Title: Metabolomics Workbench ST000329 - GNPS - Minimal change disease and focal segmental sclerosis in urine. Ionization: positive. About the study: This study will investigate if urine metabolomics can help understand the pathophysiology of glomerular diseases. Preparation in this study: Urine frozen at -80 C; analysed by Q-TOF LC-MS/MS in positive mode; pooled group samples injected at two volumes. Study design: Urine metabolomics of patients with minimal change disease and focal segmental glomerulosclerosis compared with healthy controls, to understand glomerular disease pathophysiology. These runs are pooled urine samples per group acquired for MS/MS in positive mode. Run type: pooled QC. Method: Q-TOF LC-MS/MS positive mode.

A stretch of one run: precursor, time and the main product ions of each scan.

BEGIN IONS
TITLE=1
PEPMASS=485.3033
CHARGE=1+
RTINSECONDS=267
47.941 432
49.073 600
55.014 440
55.976 438
101.118 475
210.249 507
233.105 639
322.156 475
340.303 432
381.236 475
402.128 999
405.764 444
425.863 571
431.763 471
478.813 406
END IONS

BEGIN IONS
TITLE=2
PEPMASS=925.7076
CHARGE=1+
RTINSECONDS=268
469.104 22
469.329 999
469.424 102
470.322 22
470.368 24
470.969 21
472.949 21
479.380 126
480.438 20
802.368 23
END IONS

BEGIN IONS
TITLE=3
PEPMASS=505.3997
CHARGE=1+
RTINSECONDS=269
42.038 171
45.001 31
58.910 32
59.061 999
83.110 50
89.021 55
92.078 56
107.924 34
182.042 39
198.932 47
219.229 31
221.991 42
241.951 39
252.922 73
275.957 32
305.700 39
310.680 35
370.017 71
469.669 32
474.237 45
483.071 36
487.434 71
END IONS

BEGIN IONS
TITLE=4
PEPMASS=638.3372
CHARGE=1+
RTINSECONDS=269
89.059 143
129.005 80
146.873 54
151.115 123
213.163 65
215.141 103
223.054 225
272.218 70
279.114 392
292.149 59
295.097 97
335.170 164
354.253 98
441.219 118
453.116 119
509.182 999
510.023 72
517.446 64
565.251 720
582.241 55
621.317 790
621.517 65
END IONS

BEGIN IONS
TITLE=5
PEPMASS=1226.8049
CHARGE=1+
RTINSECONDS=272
259.169 999
399.046 31
455.164 37
687.262 37
784.993 31
799.383 36
804.961 30
837.377 147
841.496 73
857.521 49
895.545 52
897.561 128
897.661 39
899.709 31
949.677 39
1005.544 59
1023.184 59
1061.653 85
1117.683 133
1121.229 33
1163.759 40
1173.742 42
END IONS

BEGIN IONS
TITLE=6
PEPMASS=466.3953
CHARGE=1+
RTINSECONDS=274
55.946 80
81.067 172
127.851 70
147.109 210
202.228 69
208.160 74
235.859 69
249.279 141
259.818 68
274.320 74
295.204 328
305.258 74
312.101 81
346.093 75
383.351 75
442.959 68
466.388 999
END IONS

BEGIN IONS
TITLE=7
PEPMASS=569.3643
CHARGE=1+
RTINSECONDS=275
60.893 71
100.928 58
155.112 67
251.052 260
253.933 51
287.101 213
329.157 81
329.196 77
330.774 78
330.831 61
335.941 59
399.251 56
471.388 67
504.841 68
509.789 62
535.914 51
559.045 57
569.368 999
END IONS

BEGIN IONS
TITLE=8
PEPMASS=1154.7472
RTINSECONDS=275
59.987 28
204.930 59
219.105 146
220.112 27
430.760 32
579.238 104
675.353 36
691.337 47
745.276 188
745.412 29
747.406 137
801.342 84
856.426 40
857.396 209
895.437 37
913.472 226
952.288 27
968.498 63
968.569 44
969.518 55
1140.539 27
1154.745 999
END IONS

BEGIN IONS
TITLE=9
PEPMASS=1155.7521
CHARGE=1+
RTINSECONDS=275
221.103 52
403.256 44
415.164 68
471.247 91
527.283 49
579.231 144
580.214 63
635.269 50
644.294 73
745.280 178
747.418 65
748.447 75
801.331 252
802.345 77
857.400 102
858.433 70
895.469 52
913.462 218
914.497 70
953.450 53
970.541 75
1155.747 999
END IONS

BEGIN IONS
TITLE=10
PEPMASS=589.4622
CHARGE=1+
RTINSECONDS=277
59.062 999
105.000 113
118.932 31
161.914 29
162.075 26
185.843 28
210.178 26
222.847 26
289.236 26
304.797 26
385.395 26
414.439 27
432.240 28
436.354 26
446.446 27
454.493 29
473.561 36
498.186 31
520.207 26
529.634 111
529.677 66
557.918 26
END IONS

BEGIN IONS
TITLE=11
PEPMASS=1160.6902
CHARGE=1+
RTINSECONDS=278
140.931 13
789.380 6
1160.688 999
END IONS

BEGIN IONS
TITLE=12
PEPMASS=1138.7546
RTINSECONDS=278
169.838 13
379.152 12
415.170 20
563.238 52
619.295 38
675.347 68
693.366 11
729.293 99
731.413 123
731.689 8
785.343 97
785.463 15
841.417 79
842.413 22
843.529 35
876.273 8
897.481 95
953.530 55
954.563 9
991.558 11
1002.535 16
1138.754 999
END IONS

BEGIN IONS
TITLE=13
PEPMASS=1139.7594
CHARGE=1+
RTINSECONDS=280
219.168 22
563.228 145
564.235 36
619.294 43
675.349 144
676.365 28
729.292 157
730.285 48
731.422 107
732.423 58
785.345 86
786.359 41
787.456 33
788.460 53
841.414 94
842.409 64
843.536 42
844.568 26
897.481 52
898.485 73
954.539 27
1139.754 999
END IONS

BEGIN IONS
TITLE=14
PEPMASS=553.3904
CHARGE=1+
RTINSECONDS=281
42.008 65
56.059 60
123.116 184
294.112 60
312.761 60
313.176 999
313.289 71
317.285 68
337.913 60
409.796 144
486.980 67
494.049 68
500.728 77
512.454 60
546.085 63
553.393 760
END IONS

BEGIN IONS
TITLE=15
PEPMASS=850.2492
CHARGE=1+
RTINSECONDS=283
182.093 208
184.944 142
190.096 161
223.069 294
238.959 130
281.049 622
297.104 232
355.067 901
355.896 241
371.098 999
391.184 158
394.068 268
429.101 903
430.834 491
445.115 715
503.102 191
648.146 135
653.245 151
697.349 135
754.446 143
770.370 178
840.358 149
END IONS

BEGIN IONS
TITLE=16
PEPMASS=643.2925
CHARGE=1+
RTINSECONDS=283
95.969 39
122.867 46
161.002 47
187.130 50
216.074 39
220.925 46
222.145 68
266.264 39
269.233 57
306.937 43
359.034 39
404.307 44
425.661 43
432.240 53
472.424 47
529.420 111
558.080 43
580.100 41
601.814 46
637.996 42
638.371 50
643.298 999
END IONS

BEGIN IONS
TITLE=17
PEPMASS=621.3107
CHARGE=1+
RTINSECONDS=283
57.065 191
130.017 295
147.123 405
197.140 221
205.039 289
211.847 380
223.056 312
223.103 174
226.974 355
243.173 170
244.991 159
248.234 489
271.202 749
279.117 363
299.362 133
322.723 124
397.056 426
406.146 125
415.138 322
433.156 207
509.186 999
565.273 255
END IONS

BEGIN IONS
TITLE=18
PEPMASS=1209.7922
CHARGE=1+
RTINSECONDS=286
201.088 405
219.175 121
257.152 999
259.159 182
675.331 164
693.381 170
728.334 142
731.393 231
783.432 399
837.370 358
840.494 161
893.419 256
894.456 347
895.429 122
949.502 263
949.594 142
950.505 454
1006.550 312
1041.589 214
1097.638 257
1153.115 149
1153.729 948
END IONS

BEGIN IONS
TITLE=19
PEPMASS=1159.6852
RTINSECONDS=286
46.004 26
131.937 28
427.286 32
460.515 26
471.525 24
517.813 32
548.500 29
561.575 40
642.879 25
703.563 29
733.406 26
778.573 24
780.208 30
838.387 23
844.420 25
872.136 34
959.105 30
1027.049 23
1045.685 25
1048.849 30
1151.867 23
1159.681 999
END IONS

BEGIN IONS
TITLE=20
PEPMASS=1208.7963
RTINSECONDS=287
234.176 177
257.149 999
259.166 653
675.359 219
727.372 343
727.455 92
727.708 90
731.412 322
743.307 97
781.313 85
783.457 276
837.381 251
839.484 107
893.438 986
893.543 145
897.592 191
949.500 604
949.580 182
1005.559 636
1005.655 79
1006.572 94
1117.703 104
END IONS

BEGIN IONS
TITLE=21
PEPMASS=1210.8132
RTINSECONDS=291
259.170 999
783.328 40
783.394 26
785.480 27
787.480 30
839.399 99
841.531 36
895.466 122
895.581 32
897.589 30
899.564 30
899.634 37
951.534 119
1007.592 220
1008.552 42
1045.625 36
1063.648 283
1064.665 25
1101.699 31
1102.693 32
1119.706 264
1175.768 99
END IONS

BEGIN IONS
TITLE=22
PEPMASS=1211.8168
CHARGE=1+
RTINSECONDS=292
259.169 999
259.307 30
260.171 185
783.342 28
784.344 41
785.441 41
839.385 66
840.376 28
895.473 29
896.459 113
900.614 31
914.462 31
951.519 76
952.518 50
1007.574 100
1008.585 159
1063.647 99
1064.651 131
1064.742 56
1119.726 44
1120.721 103
1176.766 48
END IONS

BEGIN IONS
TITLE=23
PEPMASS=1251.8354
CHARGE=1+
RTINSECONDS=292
59.062 999
199.761 137
216.851 129
261.793 331
265.908 258
356.167 275
367.684 140
396.455 123
415.233 136
437.534 125
677.477 123
729.831 119
742.909 239
747.849 147
765.722 130
823.930 128
839.568 129
852.566 150
925.444 132
1024.961 120
1148.630 165
1195.948 148
END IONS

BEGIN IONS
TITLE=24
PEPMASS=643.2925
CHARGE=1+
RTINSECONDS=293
117.110 42
152.821 42
253.030 41
256.312 95
284.217 44
311.185 40
335.335 268
335.394 74
338.948 44
340.163 67
356.001 41
375.284 42
391.782 41
511.619 43
522.820 170
529.457 72
571.404 41
634.791 42
638.690 44
643.285 999
END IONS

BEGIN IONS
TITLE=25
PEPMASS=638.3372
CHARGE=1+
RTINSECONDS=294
93.027 94
151.108 83
205.031 104
244.026 324
244.074 121
271.200 689
279.117 156
308.267 88
323.364 84
335.175 159
377.088 131
453.118 245
476.090 114
509.185 999
509.249 270
511.037 106
565.243 234
566.251 126
587.048 79
617.016 84
621.303 922
625.511 90
END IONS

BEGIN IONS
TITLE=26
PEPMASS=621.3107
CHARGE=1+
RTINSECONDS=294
57.069 196
103.075 214
107.084 148
126.996 123
143.079 112
205.104 131
223.045 483
239.065 147
277.215 110
279.110 272
279.162 145
292.299 156
307.259 245
316.868 92
335.181 132
367.335 90
433.184 98
453.103 587
453.221 99
509.179 999
509.299 135
621.310 879
END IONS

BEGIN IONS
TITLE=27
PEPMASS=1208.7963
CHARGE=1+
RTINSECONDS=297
259.169 999
259.249 84
260.168 59
743.348 141
799.386 72
801.455 61
837.390 100
855.386 117
893.453 76
897.586 136
911.459 167
939.504 76
967.515 174
1005.574 58
1023.569 350
1061.645 59
1079.658 107
1107.681 68
1117.707 282
1118.657 61
1135.686 60
1152.728 58
END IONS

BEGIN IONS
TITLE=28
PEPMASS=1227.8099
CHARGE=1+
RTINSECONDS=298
153.946 97
237.113 317
259.164 89
267.141 84
293.176 733
363.128 114
474.312 88
763.387 83
876.533 108
900.599 147
931.571 101
966.514 124
985.515 270
986.518 180
1041.588 300
1042.589 359
1097.657 638
1098.654 410
1098.723 265
1104.901 120
1153.720 395
1154.716 999
END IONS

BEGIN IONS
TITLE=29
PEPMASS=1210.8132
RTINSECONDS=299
259.170 999
259.316 29
784.330 20
897.583 30
913.465 25
951.513 26
1007.594 119
1045.632 25
1063.650 166
1119.714 75
END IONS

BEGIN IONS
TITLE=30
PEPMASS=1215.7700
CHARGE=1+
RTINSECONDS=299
160.012 142
176.810 127
219.192 224
259.165 999
260.171 855
262.166 304
262.224 134
684.330 376
705.000 142
784.154 150
849.501 193
899.433 307
920.016 125
924.326 132
991.556 203
1030.658 137
1067.667 160
1073.395 147
1091.007 268
1102.979 200
1126.063 133
1190.293 132
END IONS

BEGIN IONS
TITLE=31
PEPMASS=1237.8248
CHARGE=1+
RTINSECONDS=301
45.045 999
49.979 46
139.159 63
178.034 46
203.848 43
248.240 102
259.171 103
418.157 45
486.803 42
534.188 67
570.375 45
656.230 44
658.232 43
685.041 43
793.791 42
806.547 63
890.416 64
905.925 44
1015.905 42
1020.891 47
1059.778 45
1119.673 42
END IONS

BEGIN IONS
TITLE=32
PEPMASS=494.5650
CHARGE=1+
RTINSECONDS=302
76.077 204
83.994 26
99.113 35
145.103 26
178.863 27
204.150 117
205.920 26
237.773 31
328.851 26
352.803 28
361.225 28
383.998 38
403.395 29
438.749 27
445.244 28
450.534 37
455.155 27
468.325 27
476.541 43
494.564 999
END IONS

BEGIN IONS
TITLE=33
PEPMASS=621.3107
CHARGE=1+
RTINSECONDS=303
50.027 282
57.069 199
188.137 294
254.719 207
271.204 279
279.109 950
313.318 359
328.250 195
331.178 240
345.037 236
356.895 368
377.899 188
380.415 202
420.828 451
458.060 277
479.693 189
507.602 226
509.189 999
509.279 226
522.082 199
561.709 200
565.237 209
END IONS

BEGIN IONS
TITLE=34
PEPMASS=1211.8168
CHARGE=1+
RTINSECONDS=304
175.114 39
259.171 999
260.178 225
415.192 31
581.222 31
675.349 30
729.405 54
802.350 35
857.487 28
858.403 43
899.605 34
913.497 28
914.466 43
961.509 28
1007.114 51
1007.584 64
1008.583 144
1008.720 27
1026.587 31
1063.653 51
1064.673 132
1120.676 46
END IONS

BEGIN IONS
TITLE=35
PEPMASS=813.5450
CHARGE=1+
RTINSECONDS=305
66.998 23
85.101 31
93.071 37
109.100 54
109.126 38
156.012 42
168.903 41
197.235 30
341.304 155
342.298 25
361.269 61
381.297 116
432.335 31
627.522 125
627.632 24
628.530 999
628.696 34
628.877 26
629.576 25
630.197 29
633.934 28
709.093 23
END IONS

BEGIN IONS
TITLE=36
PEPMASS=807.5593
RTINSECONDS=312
67.016 27
91.050 52
132.849 32
146.977 28
184.071 80
228.030 47
277.115 26
309.266 39
372.173 28
552.460 29
556.495 37
590.856 26
599.519 26
677.799 28
680.492 400
733.559 31
739.571 999
739.741 51
740.577 54
740.644 29
741.454 31
748.500 30
END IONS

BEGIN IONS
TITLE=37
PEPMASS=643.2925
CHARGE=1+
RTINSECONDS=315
57.017 53
61.019 47
144.043 43
180.866 39
249.016 42
254.246 39
268.237 39
284.257 48
285.257 239
309.273 42
314.877 45
322.356 51
345.964 36
350.746 44
421.948 43
482.515 45
489.302 42
490.137 42
492.051 45
528.784 39
561.623 39
643.287 999
END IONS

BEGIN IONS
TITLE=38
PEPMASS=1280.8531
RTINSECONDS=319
259.137 381
315.190 357
347.221 257
403.708 165
660.253 134
675.342 135
705.323 146
731.422 209
845.853 151
929.551 406
951.485 197
983.517 701
983.576 199
984.520 154
1039.588 999
1040.574 259
1063.586 212
1095.613 258
1096.649 130
1120.671 162
1137.367 133
1151.669 166
END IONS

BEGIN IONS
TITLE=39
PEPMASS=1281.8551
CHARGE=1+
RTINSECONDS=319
219.165 225
240.002 246
259.132 225
315.198 552
347.223 415
731.408 657
785.435 280
843.541 447
844.504 280
895.384 201
899.585 239
927.463 276
928.448 639
951.470 324
983.507 393
984.521 290
1039.578 999
1039.678 231
1040.566 862
1064.601 231
1095.636 304
1096.636 352
END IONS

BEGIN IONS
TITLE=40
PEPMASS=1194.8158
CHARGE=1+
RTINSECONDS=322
91.054 17
259.163 12
563.217 22
619.293 66
675.356 28
731.412 106
731.500 15
785.353 105
785.464 10
787.475 34
841.416 82
843.522 26
897.473 90
897.609 11
898.456 14
899.577 22
953.540 39
954.533 11
990.523 12
1065.671 13
1085.174 14
1194.812 999
END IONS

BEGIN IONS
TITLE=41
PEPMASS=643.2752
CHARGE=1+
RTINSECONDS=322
67.024 361
77.963 322
110.910 293
153.128 400
158.056 378
173.964 292
192.137 306
247.246 346
269.980 307
291.096 613
308.227 383
308.292 999
337.058 306
397.228 485
405.370 329
426.064 345
434.464 306
462.291 324
476.566 342
523.080 306
561.750 306
615.632 677
END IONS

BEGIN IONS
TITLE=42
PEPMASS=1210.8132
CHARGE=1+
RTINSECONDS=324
201.248 191
259.169 999
287.249 167
471.226 232
637.303 365
693.364 184
741.724 173
749.444 262
769.398 198
787.509 219
804.487 258
805.474 158
857.392 168
913.456 807
915.596 154
942.667 219
963.200 191
969.561 176
1063.582 243
1108.167 176
1188.947 205
1196.905 149
END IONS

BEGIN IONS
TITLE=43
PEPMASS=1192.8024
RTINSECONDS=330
259.169 999
259.318 32
841.518 36
897.589 58
1007.589 144
1045.632 34
1063.648 212
1064.663 23
1119.717 109
1175.794 20
1192.796 102
END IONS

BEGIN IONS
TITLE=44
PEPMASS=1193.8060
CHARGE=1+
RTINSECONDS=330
259.168 999
260.172 156
898.598 27
1007.580 75
1008.593 107
1063.656 43
1064.649 115
1119.698 30
1120.726 75
1176.767 34
1193.804 82
END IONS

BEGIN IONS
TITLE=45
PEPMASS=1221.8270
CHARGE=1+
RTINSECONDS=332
45.045 999
45.063 179
130.056 45
180.233 43
243.168 49
247.214 50
320.075 43
355.657 52
498.276 46
517.054 53
522.030 56
627.964 62
655.200 47
729.997 57
740.734 46
818.876 49
861.817 61
882.939 47
912.558 45
928.856 44
975.307 59
1065.338 71
END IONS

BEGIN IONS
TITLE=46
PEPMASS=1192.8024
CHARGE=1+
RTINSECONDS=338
211.155 21
259.168 999
259.313 34
260.180 62
516.925 22
536.048 21
785.335 32
898.275 22
931.608 20
951.539 48
1007.579 39
1046.656 41
1063.649 134
1064.666 49
1119.693 46
1119.752 27
1119.827 22
1176.801 21
1186.835 35
1192.804 372
END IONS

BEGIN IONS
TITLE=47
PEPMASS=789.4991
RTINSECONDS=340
74.071 41
75.063 44
78.926 69
114.901 45
192.944 49
210.977 401
211.019 48
307.843 45
327.290 51
339.275 42
386.727 49
430.676 84
435.027 47
537.257 104
579.519 49
604.539 103
605.085 48
605.549 948
639.561 49
700.068 83
707.610 44
789.493 999
END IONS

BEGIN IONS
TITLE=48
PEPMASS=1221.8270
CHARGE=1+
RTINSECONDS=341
45.045 999
149.032 83
201.011 150
358.710 88
358.908 88
362.975 107
402.109 112
432.193 85
459.467 82
474.260 246
522.884 92
534.532 85
544.205 121
612.529 79
681.708 85
750.083 84
866.650 77
871.057 146
1003.384 82
1158.758 78
1169.360 78
1196.505 87
END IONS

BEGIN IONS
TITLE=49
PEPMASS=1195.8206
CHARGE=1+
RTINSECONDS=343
260.177 37
563.238 49
619.286 54
675.343 76
729.291 59
730.291 53
731.419 66
732.413 32
732.469 22
785.335 70
786.341 41
787.473 33
841.412 74
842.422 45
843.508 24
897.481 57
898.472 116
899.501 24
900.563 27
953.539 40
954.553 38
1195.817 999
END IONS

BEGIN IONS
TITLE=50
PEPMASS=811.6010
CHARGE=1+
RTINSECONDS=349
46.984 31
142.973 31
174.845 33
184.074 999
185.073 286
185.171 29
228.118 29
291.085 27
291.163 27
309.934 28
326.781 29
508.535 33
526.540 27
547.156 28
604.945 44
611.959 39
681.392 27
701.633 29
752.547 56
776.509 33
788.296 29
799.561 109
END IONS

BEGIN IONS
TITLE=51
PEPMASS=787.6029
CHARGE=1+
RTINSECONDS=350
86.095 29
184.072 999
184.195 24
185.074 170
787.599 336
END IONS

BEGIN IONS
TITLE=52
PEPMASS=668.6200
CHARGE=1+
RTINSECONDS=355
40.972 36
133.081 47
159.912 31
179.048 35
222.846 30
255.233 38
258.798 29
265.151 30
283.266 641
284.849 33
311.290 823
312.292 54
454.905 29
461.329 29
501.305 38
569.881 34
589.171 34
619.372 32
668.619 999
END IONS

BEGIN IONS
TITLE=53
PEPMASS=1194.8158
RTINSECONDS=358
259.173 82
284.071 19
398.043 17
583.267 46
619.297 21
675.364 34
695.694 16
724.140 17
729.293 44
731.428 73
732.425 16
785.372 80
786.331 36
786.414 25
787.652 20
841.398 72
897.464 123
899.600 18
953.545 46
1080.538 16
1168.637 21
1194.816 999
END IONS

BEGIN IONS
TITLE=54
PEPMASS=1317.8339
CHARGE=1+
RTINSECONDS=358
140.065 687
229.108 94
259.170 265
371.362 83
409.940 152
523.260 183
575.091 161
658.290 81
700.341 94
703.397 125
736.847 78
749.383 96
776.584 83
781.903 91
871.455 79
915.598 208
994.605 999
995.649 386
995.755 120
996.633 105
1097.677 270
1113.626 83
END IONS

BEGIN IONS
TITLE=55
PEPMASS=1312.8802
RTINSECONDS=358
203.127 51
259.168 999
259.232 98
461.058 56
745.346 62
783.345 102
787.466 57
916.621 81
929.464 84
951.510 60
967.483 63
972.599 93
989.625 55
1007.563 152
1063.677 156
1064.633 50
1068.340 70
1119.705 376
1136.728 53
1175.788 132
1175.864 52
1192.763 175
END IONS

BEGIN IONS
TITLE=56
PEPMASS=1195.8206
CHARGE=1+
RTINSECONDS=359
533.452 46
563.224 61
675.351 74
685.438 43
729.298 64
730.269 48
731.410 68
732.429 53
785.350 174
786.350 95
788.412 27
788.480 24
841.419 92
841.491 34
842.418 68
867.543 26
897.494 59
897.561 27
898.489 105
953.561 28
954.547 78
1195.818 999
END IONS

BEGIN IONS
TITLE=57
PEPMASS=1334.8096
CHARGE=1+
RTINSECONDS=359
159.149 62
211.137 66
288.904 55
505.288 59
520.816 60
528.182 60
557.073 58
609.377 60
659.307 57
719.367 318
734.123 60
759.211 57
923.522 55
999.546 55
1009.625 92
1010.581 999
1010.783 66
1011.593 566
1011.729 71
1012.251 56
1114.224 72
1170.321 55
END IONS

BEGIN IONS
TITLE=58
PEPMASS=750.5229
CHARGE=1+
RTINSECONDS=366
88.078 999
310.954 25
315.791 31
356.904 29
368.422 25
431.440 31
433.136 24
435.483 31
458.162 25
494.525 24
531.772 34
551.318 86
579.560 35
607.386 214
610.838 29
632.607 27
663.456 324
663.646 34
664.449 26
670.865 27
682.517 25
728.187 29
END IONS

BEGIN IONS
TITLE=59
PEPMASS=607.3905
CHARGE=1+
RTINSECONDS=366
53.967 59
57.067 95
87.026 60
111.123 74
207.924 85
218.906 63
219.975 56
283.207 54
307.259 65
327.071 73
381.817 60
439.205 579
465.210 60
479.906 55
495.268 997
495.407 76
496.077 53
496.253 99
502.335 60
551.329 999
552.313 138
607.389 145
END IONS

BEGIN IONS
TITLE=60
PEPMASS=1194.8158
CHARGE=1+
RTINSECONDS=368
259.171 45
329.363 38
563.209 60
569.854 39
574.527 66
619.297 92
643.275 42
689.016 51
729.265 149
731.400 164
731.482 43
787.439 40
841.406 90
844.322 36
876.044 60
897.458 99
899.616 51
927.804 37
953.541 35
1022.839 37
1036.826 45
1194.806 999
END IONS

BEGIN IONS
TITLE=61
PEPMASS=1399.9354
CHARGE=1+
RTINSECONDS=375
107.050 323
149.066 162
226.940 290
261.181 337
525.185 162
675.355 177
879.462 210
880.478 177
934.416 206
935.526 401
936.534 502
989.480 237
991.586 285
1045.523 594
1046.536 173
1047.672 590
1048.668 742
1101.581 999
1102.630 371
1103.717 156
1157.653 660
1158.663 258
END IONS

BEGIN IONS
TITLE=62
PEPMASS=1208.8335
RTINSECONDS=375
71.038 94
259.171 173
260.167 157
368.788 143
501.974 150
577.240 498
577.625 104
578.014 93
578.226 106
689.350 113
743.310 331
745.450 147
799.356 611
799.450 186
800.343 121
855.418 544
855.640 156
885.791 94
911.494 999
913.631 288
967.559 193
1134.722 106
END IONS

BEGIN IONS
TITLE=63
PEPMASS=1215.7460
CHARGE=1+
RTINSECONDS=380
207.845 72
322.083 68
345.771 68
469.955 117
472.907 999
473.017 135
473.361 72
486.233 74
505.017 68
561.084 79
634.597 64
640.259 64
650.195 68
759.297 64
779.227 91
982.425 65
1039.952 119
1111.481 74
1134.057 74
1148.684 72
1197.298 83
1198.586 76
END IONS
